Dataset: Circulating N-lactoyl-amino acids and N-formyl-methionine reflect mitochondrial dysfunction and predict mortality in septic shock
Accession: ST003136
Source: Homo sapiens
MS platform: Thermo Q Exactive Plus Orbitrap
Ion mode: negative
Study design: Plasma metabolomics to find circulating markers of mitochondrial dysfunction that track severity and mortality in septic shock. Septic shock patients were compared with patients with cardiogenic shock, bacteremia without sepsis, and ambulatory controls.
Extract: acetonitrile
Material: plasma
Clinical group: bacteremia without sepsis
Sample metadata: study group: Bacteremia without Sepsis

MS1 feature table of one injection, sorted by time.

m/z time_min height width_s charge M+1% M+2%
269.212 1.45 8.7e5 6 1 13 -
158.871 1.45 7.4e5 7 - - -
247.011 1.45 6.8e5 4 - - -
160.868 1.45 6.1e5 6 - - -
207.012 1.45 4.8e5 5 - - -
419.208 1.45 4.5e5 5 - - -
293.212 1.45 4.1e5 7 - - -
225.065 1.45 4.1e5 4 - - -
433.040 1.45 3.7e5 5 - - -
79.957 1.45 2.6e5 7 - - -
190.051 1.45 2.5e5 5 - - -
158.068 1.45 2.4e5 5 - - -
162.866 1.45 2.2e5 6 - - -
166.051 1.45 2.2e5 4 - - -
134.865 1.45 2.2e5 15 - - -
158.067 1.45 2.0e5 5 - - -
225.070 1.45 1.8e5 4 - - -
160.068 1.45 1.7e5 5 - - -
243.992 1.45 1.7e5 6 - - -
235.134 1.45 1.6e5 7 - - -
291.125 1.45 1.5e5 4 - - -
196.044 1.45 1.5e5 5 - - -
223.134 1.45 1.5e5 5 - - -
359.187 1.45 1.4e5 5 - - -
414.058 1.45 1.2e5 6 - - -
157.995 1.45 1.1e5 5 - - -
233.155 1.45 1.0e5 8 - - -
319.228 1.45 9.0e4 5 - - -
454.220 1.45 8.6e4 6 - - -
301.238 1.45 6.2e4 5 - - -
87.045 1.47 6.1e5 11 - - -
363.084 1.47 4.7e5 6 - - -
329.176 1.47 3.0e5 6 - - -
267.197 1.47 2.9e5 7 - - -
192.103 1.47 2.8e5 5 - - -
892.607 1.47 2.7e5 6 1 57 -
245.020 1.47 2.2e5 5 - - -
183.103 1.47 2.2e5 6 - - -
852.613 1.47 2.1e5 5 1 70 -
149.905 1.47 1.9e5 5 - - -
